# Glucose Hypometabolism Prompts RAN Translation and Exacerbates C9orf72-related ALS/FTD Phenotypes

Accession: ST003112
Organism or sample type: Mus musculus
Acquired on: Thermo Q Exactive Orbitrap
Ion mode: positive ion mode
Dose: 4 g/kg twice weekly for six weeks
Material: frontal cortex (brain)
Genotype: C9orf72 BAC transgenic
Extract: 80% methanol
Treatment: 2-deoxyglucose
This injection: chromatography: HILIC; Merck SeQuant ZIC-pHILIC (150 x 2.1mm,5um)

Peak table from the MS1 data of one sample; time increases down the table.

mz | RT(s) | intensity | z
213.159 | 526 | 3.0e4 | -
173.164 | 526 | 3.0e4 | -
167.117 | 526 | 2.9e4 | -
163.124 | 526 | 2.7e4 | -
143.126 | 526 | 2.6e4 | -
100.112 | 527 | 2.7e5 | -
220.117 | 527 | 6.1e4 | -
97.076 | 527 | 5.8e4 | -
179.994 | 527 | 5.6e4 | -
135.120 | 527 | 5.6e4 | -
167.012 | 527 | 5.5e4 | -
106.045 | 527 | 4.6e4 | -
261.144 | 527 | 4.5e4 | -
144.927 | 527 | 3.7e4 | -
208.990 | 527 | 3.5e4 | -
297.143 | 527 | 3.4e4 | -
228.097 | 527 | 2.7e4 | -
74.096 | 528 | 4.2e5 | -
123.091 | 528 | 6.0e4 | -
304.174 | 528 | 4.7e4 | -
210.169 | 528 | 2.8e4 | -
173.128 | 528 | 2.6e4 | -
245.042 | 528 | 2.6e4 | -
194.113 | 529 | 3.0e5 | -
146.165 | 529 | 1.1e5 | -
225.071 | 529 | 1.0e5 | -
670.856 | 529 | 6.1e4 | -
155.053 | 529 | 5.4e4 | -
246.144 | 529 | 4.8e4 | -
247.096 | 529 | 3.6e4 | -
79.990 | 529 | 3.4e4 | -
111.091 | 529 | 2.9e4 | -
149.059 | 529 | 2.7e4 | -
244.094 | 531 | 2.2e5 | -
143.081 | 531 | 1.4e5 | -
357.212 | 531 | 1.2e5 | -
183.073 | 531 | 8.1e4 | -
248.169 | 531 | 7.0e4 | -
165.113 | 531 | 5.1e4 | -
158.165 | 531 | 4.5e4 | -
156.101 | 531 | 3.9e4 | -
201.086 | 531 | 3.7e4 | -
123.078 | 531 | 3.7e4 | -
118.122 | 531 | 3.0e4 | -
106.065 | 531 | 2.8e4 | -
133.071 | 531 | 2.7e4 | -
266.075 | 531 | 2.5e4 | -
227.069 | 531 | 2.5e4 | -
84.081 | 532 | 4.7e5 | 1
134.081 | 532 | 1.4e5 | -
262.981 | 532 | 1.0e5 | -
213.123 | 532 | 9.6e4 | -
151.086 | 532 | 6.6e4 | -
244.057 | 532 | 6.5e4 | -
168.065 | 532 | 6.2e4 | -
172.169 | 532 | 5.2e4 | -
121.064 | 532 | 3.5e4 | -
759.218 | 532 | 3.4e4 | -
684.200 | 532 | 2.9e4 | -
86.093 | 532 | 2.7e4 | -
229.154 | 532 | 2.6e4 | -
222.004 | 533 | 3.0e5 | -
74.060 | 533 | 1.8e5 | -
166.097 | 533 | 9.3e4 | -
107.049 | 533 | 4.0e4 | -
131.118 | 533 | 3.8e4 | -
217.104 | 533 | 2.9e4 | -
207.077 | 533 | 2.9e4 | -
152.081 | 533 | 2.6e4 | -
182.025 | 533 | 2.6e4 | -
146.092 | 533 | 2.5e4 | -
195.122 | 535 | 1.6e5 | -
207.123 | 535 | 1.3e5 | -
333.167 | 535 | 4.6e4 | -
139.043 | 535 | 4.3e4 | -
87.044 | 535 | 3.8e4 | -
230.139 | 535 | 3.0e4 | -
117.074 | 535 | 2.9e4 | -
140.037 | 535 | 2.6e4 | -
201.026 | 535 | 2.5e4 | -
185.064 | 536 | 2.2e5 | -
100.075 | 536 | 1.6e5 | -
122.060 | 536 | 8.1e4 | -
314.181 | 536 | 5.7e4 | -
250.050 | 536 | 4.8e4 | -
240.065 | 536 | 4.7e4 | -
146.018 | 536 | 4.0e4 | -
226.154 | 536 | 4.0e4 | -
112.039 | 536 | 3.9e4 | -
118.090 | 536 | 3.0e4 | -
248.112 | 536 | 2.9e4 | -
170.099 | 536 | 2.9e4 | -
306.985 | 536 | 2.9e4 | -
112.999 | 537 | 3.5e5 | -
224.112 | 537 | 2.3e5 | 1
231.000 | 537 | 1.8e5 | -
154.026 | 537 | 1.7e5 | -
204.122 | 537 | 1.3e5 | -
352.122 | 537 | 7.6e4 | -
180.076 | 537 | 7.4e4 | -
227.113 | 537 | 6.1e4 | -
140.047 | 537 | 5.9e4 | -
160.096 | 537 | 4.9e4 | -
204.062 | 537 | 4.3e4 | -
142.086 | 537 | 3.8e4 | -
417.028 | 537 | 3.7e4 | -
334.973 | 537 | 3.3e4 | -
260.043 | 537 | 3.3e4 | -
258.096 | 537 | 3.2e4 | -
246.973 | 537 | 3.0e4 | -
162.008 | 537 | 2.7e4 | -
206.027 | 537 | 2.7e4 | -
234.169 | 537 | 2.5e4 | -
209.018 | 538 | 2.2e5 | -
96.044 | 538 | 1.1e5 | -
184.071 | 538 | 6.8e4 | -
212.148 | 538 | 5.5e4 | -
266.145 | 538 | 4.5e4 | -
326.030 | 538 | 4.2e4 | -
178.107 | 538 | 3.4e4 | -
312.991 | 538 | 3.2e4 | -
188.127 | 538 | 3.2e4 | -
224.185 | 538 | 3.1e4 | -
126.074 | 538 | 2.6e4 | -
215.138 | 538 | 2.5e4 | -
90.091 | 540 | 1.8e5 | -
121.039 | 540 | 1.5e5 | -
193.143 | 540 | 7.7e4 | -
285.155 | 540 | 3.3e4 | -
164.091 | 540 | 3.1e4 | -
179.127 | 540 | 2.7e4 | -
289.175 | 540 | 2.7e4 | -
75.100 | 540 | 2.6e4 | -
288.143 | 540 | 2.5e4 | -
171.089 | 541 | 5.9e4 | -
197.089 | 542 | 2.6e5 | -
294.144 | 542 | 9.5e4 | -
182.092 | 542 | 6.7e4 | -
218.033 | 542 | 3.8e4 | -
213.063 | 542 | 3.3e4 | -
241.154 | 542 | 3.0e4 | -
293.062 | 542 | 2.7e4 | -
183.024 | 542 | 2.6e4 | -
277.088 | 543 | 1.5e5 | -
177.086 | 543 | 9.6e4 | -
112.075 | 543 | 6.4e4 | -
230.113 | 543 | 5.6e4 | -
231.133 | 543 | 5.5e4 | -
393.296 | 543 | 4.1e4 | -
272.133 | 543 | 3.7e4 | -
287.982 | 543 | 3.1e4 | -
200.102 | 543 | 3.0e4 | -
176.128 | 545 | 4.3e5 | 1
177.142 | 545 | 1.5e5 | -
111.055 | 545 | 1.4e5 | -
218.113 | 545 | 1.3e5 | -
340.197 | 545 | 1.2e5 | 1
406.131 | 545 | 9.1e4 | -
117.065 | 545 | 3.9e4 | -
154.049 | 545 | 3.9e4 | -
162.087 | 545 | 3.2e4 | -
467.249 | 545 | 3.0e4 | -
400.243 | 545 | 2.8e4 | -
163.139 | 545 | 2.7e4 | -
268.103 | 546 | 2.1e5 | 1
167.081 | 546 | 6.7e4 | -
281.053 | 546 | 3.9e4 | -
215.063 | 546 | 2.9e4 | -
205.068 | 547 | 2.7e5 | -
170.969 | 547 | 1.7e5 | -
103.086 | 547 | 1.3e5 | -
160.071 | 547 | 7.3e4 | -
241.129 | 547 | 7.1e4 | -
211.996 | 547 | 6.7e4 | -
338.181 | 547 | 4.9e4 | -
210.088 | 547 | 4.0e4 | -
247.005 | 547 | 3.7e4 | -
186.943 | 547 | 3.0e4 | -
175.118 | 547 | 2.7e4 | -
298.096 | 547 | 2.6e4 | -
154.086 | 548 | 2.2e5 | -
258.109 | 548 | 2.0e5 | -
109.076 | 548 | 1.1e5 | -
173.078 | 548 | 8.4e4 | -
188.139 | 548 | 4.5e4 | -
441.153 | 548 | 4.0e4 | -
174.112 | 548 | 3.5e4 | -
226.047 | 548 | 3.5e4 | -
185.091 | 548 | 3.1e4 | -
194.102 | 550 | 9.8e4 | -
596.215 | 550 | 8.7e4 | 1
235.128 | 550 | 4.3e4 | -
216.133 | 550 | 3.7e4 | -
127.099 | 550 | 3.0e4 | -
138.066 | 550 | 2.6e4 | -
466.918 | 550 | 2.6e4 | -
214.145 | 550 | 2.5e4 | -
140.070 | 551 | 9.6e4 | -
189.134 | 551 | 5.1e4 | -
191.102 | 551 | 4.2e4 | -
194.048 | 551 | 2.9e4 | -
260.123 | 551 | 2.7e4 | -
237.910 | 551 | 2.7e4 | -
112.087 | 552 | 3.8e5 | -
204.109 | 552 | 3.4e5 | 1
284.133 | 552 | 7.3e4 | -
113.107 | 552 | 5.0e4 | -
158.081 | 552 | 4.8e4 | -
407.109 | 552 | 3.7e4 | -
281.112 | 552 | 3.3e4 | -
189.123 | 552 | 3.0e4 | -
144.076 | 552 | 2.9e4 | -
92.070 | 552 | 2.8e4 | -
88.075 | 554 | 3.6e5 | 1
147.076 | 554 | 2.6e5 | -
290.159 | 554 | 2.0e5 | 1
168.123 | 554 | 1.5e5 | -
245.074 | 554 | 1.3e5 | -
174.033 | 554 | 1.1e5 | -
175.071 | 554 | 1.1e5 | -
120.065 | 554 | 8.7e4 | -
186.123 | 554 | 7.9e4 | -
206.149 | 554 | 5.2e4 | -
209.034 | 554 | 4.2e4 | -
248.123 | 554 | 4.1e4 | -
223.092 | 554 | 4.0e4 | -
232.128 | 554 | 3.8e4 | -
135.055 | 554 | 3.4e4 | -
228.195 | 554 | 3.1e4 | -
163.125 | 554 | 2.9e4 | -
317.173 | 554 | 2.6e4 | -
197.053 | 555 | 1.5e5 | -
257.096 | 555 | 9.7e4 | -
148.060 | 555 | 3.5e4 | -
158.044 | 555 | 3.0e4 | -
179.127 | 555 | 2.6e4 | -
185.114 | 556 | 6.5e4 | -
251.184 | 556 | 3.5e4 | -
147.112 | 556 | 2.6e4 | -
184.063 | 557 | 1.7e5 | -
263.159 | 557 | 9.2e4 | -
106.090 | 557 | 6.0e4 | -
99.055 | 557 | 5.3e4 | -
169.097 | 557 | 5.1e4 | -
107.083 | 557 | 3.3e4 | -
70.065 | 557 | 2.6e4 | -
128.953 | 559 | 1.5e5 | -
235.912 | 559 | 1.0e5 | -
207.097 | 559 | 5.2e4 | -
322.909 | 559 | 4.6e4 | -
128.081 | 559 | 4.4e4 | -
161.117 | 559 | 2.9e4 | -
264.076 | 559 | 2.9e4 | -
345.176 | 559 | 2.8e4 | -
254.099 | 559 | 2.5e4 | -
156.076 | 560 | 1.5e5 | -
260.171 | 560 | 1.3e5 | -
168.076 | 560 | 7.2e4 | -
190.107 | 560 | 6.6e4 | -
229.117 | 560 | 2.9e4 | -
308.090 | 560 | 2.7e4 | -
163.053 | 561 | 1.3e5 | -
233.914 | 561 | 1.3e5 | -
231.144 | 561 | 1.2e5 | -
206.102 | 561 | 8.5e4 | -
155.081 | 561 | 6.9e4 | -
232.117 | 561 | 6.0e4 | -
261.144 | 561 | 6.0e4 | -
321.165 | 561 | 4.7e4 | -
188.035 | 561 | 4.7e4 | -
247.128 | 561 | 4.6e4 | -
239.138 | 561 | 4.2e4 | -
405.198 | 561 | 3.4e4 | -
233.149 | 562 | 3.7e5 | 1
148.096 | 562 | 3.2e5 | -
263.073 | 562 | 3.0e5 | -
276.143 | 562 | 2.5e5 | 1
230.113 | 562 | 1.7e5 | -
86.060 | 562 | 1.4e5 | -
243.108 | 562 | 1.3e5 | -
198.974 | 562 | 8.8e4 | -
177.086 | 562 | 6.7e4 | -
272.159 | 562 | 6.4e4 | -
180.086 | 562 | 3.9e4 | -
457.110 | 562 | 3.7e4 | -
136.021 | 562 | 3.5e4 | -
142.050 | 562 | 3.4e4 | -
196.036 | 562 | 3.3e4 | -
187.107 | 562 | 3.1e4 | -
159.076 | 562 | 2.9e4 | -
120.101 | 562 | 2.8e4 | -
276.191 | 564 | 1.2e5 | -
199.180 | 564 | 7.6e4 | -
307.095 | 564 | 7.5e4 | -
172.036 | 564 | 4.4e4 | -
290.268 | 564 | 3.1e4 | -
202.107 | 564 | 2.5e4 | -
203.138 | 565 | 2.7e5 | 1
198.042 | 565 | 2.0e5 | -
155.010 | 565 | 1.8e5 | -
198.112 | 565 | 1.7e5 | -
262.127 | 565 | 1.7e5 | -
384.064 | 565 | 1.0e5 | -
127.086 | 565 | 9.0e4 | -
101.071 | 565 | 8.3e4 | -
172.115 | 565 | 8.0e4 | -
361.086 | 565 | 7.6e4 | -
329.004 | 565 | 7.0e4 | -
124.039 | 565 | 6.7e4 | -
329.157 | 566 | 1.4e5 | -
362.094 | 566 | 7.7e4 | -
362.082 | 567 | 4.4e5 | -
356.077 | 567 | 2.2e5 | -
159.157 | 567 | 1.1e5 | -
115.094 | 567 | 1.1e5 | -
149.071 | 567 | 7.7e4 | -
191.163 | 567 | 5.6e4 | -
262.035 | 567 | 5.0e4 | -
469.196 | 567 | 4.4e4 | -
258.127 | 569 | 2.8e5 | -
277.083 | 569 | 2.1e5 | -
72.055 | 569 | 1.5e5 | -
124.999 | 569 | 1.5e5 | -
235.024 | 569 | 1.5e5 | -
786.161 | 569 | 1.4e5 | -
128.070 | 569 | 9.8e4 | -
110.060 | 569 | 9.8e4 | -
221.018 | 569 | 5.6e4 | -
184.073 | 570 | 3.2e5 | -
316.162 | 570 | 1.9e5 | -
132.052 | 570 | 1.5e5 | -
553.166 | 570 | 1.1e5 | -
259.107 | 571 | 3.8e5 | -
284.105 | 571 | 3.2e5 | -
673.298 | 571 | 2.1e5 | -
777.348 | 571 | 2.0e5 | -
124.999 | 571 | 1.7e5 | -
84.057 | 571 | 4.5e4 | -
241.129 | 572 | 4.7e5 | -
132.057 | 572 | 2.0e5 | -
804.366 | 572 | 7.4e4 | -
297.069 | 572 | 4.5e4 | -
132.045 | 573 | 4.3e5 | -
782.384 | 575 | 2.7e5 | -
493.151 | 575 | 1.6e5 | -
132.115 | 576 | 4.0e5 | -
132.106 | 576 | 2.7e5 | -
417.199 | 576 | 9.4e4 | -
678.334 | 577 | 4.3e5 | -
87.078 | 578 | 3.5e5 | -
809.402 | 578 | 3.3e5 | -
230.044 | 578 | 1.0e5 | -
84.080 | 578 | 5.0e4 | -
72.055 | 579 | 3.5e5 | -
177.074 | 579 | 1.8e5 | -
253.060 | 579 | 6.4e4 | -
918.490 | 581 | 2.9e5 | -
852.955 | 581 | 8.3e4 | -
89.059 | 581 | 7.6e4 | -
255.144 | 582 | 3.8e5 | -
271.070 | 582 | 2.7e5 | -
181.162 | 582 | 1.6e5 | -
679.335 | 583 | 1.4e5 | -
115.063 | 584 | 2.3e5 | -
112.050 | 585 | 1.9e5 | -
124.058 | 587 | 1.1e5 | -
218.132 | 587 | 5.9e4 | -
162.112 | 588 | 3.4e5 | -
132.061 | 589 | 4.5e5 | -
72.055 | 589 | 2.7e5 | -
124.039 | 589 | 1.2e5 | -
260.134 | 590 | 4.7e5 | -
249.155 | 590 | 2.5e5 | -
110.060 | 590 | 1.1e5 | -
383.145 | 590 | 3.7e4 | -
132.121 | 591 | 2.8e5 | -
140.106 | 591 | 1.5e5 | -
245.135 | 591 | 1.5e5 | -
204.122 | 591 | 9.8e4 | -
91.052 | 591 | 5.4e4 | -
124.075 | 591 | 5.2e4 | -
74.060 | 593 | 3.4e5 | -
186.105 | 593 | 2.7e5 | -
126.102 | 593 | 2.5e5 | -
165.050 | 593 | 2.0e5 | -
176.040 | 593 | 1.5e5 | -
241.226 | 593 | 1.2e5 | -
127.061 | 593 | 1.1e5 | -
119.089 | 593 | 8.7e4 | -
277.161 | 594 | 3.4e5 | -
122.096 | 594 | 1.7e5 | -
285.082 | 594 | 4.9e4 | -
112.075 | 594 | 4.7e4 | -
84.044 | 594 | 3.8e4 | -
164.029 | 595 | 2.2e5 | -
287.145 | 595 | 1.1e5 | -
252.077 | 595 | 1.1e5 | -
160.107 | 596 | 1.6e5 | -
140.001 | 596 | 1.2e5 | -
117.102 | 596 | 6.9e4 | -
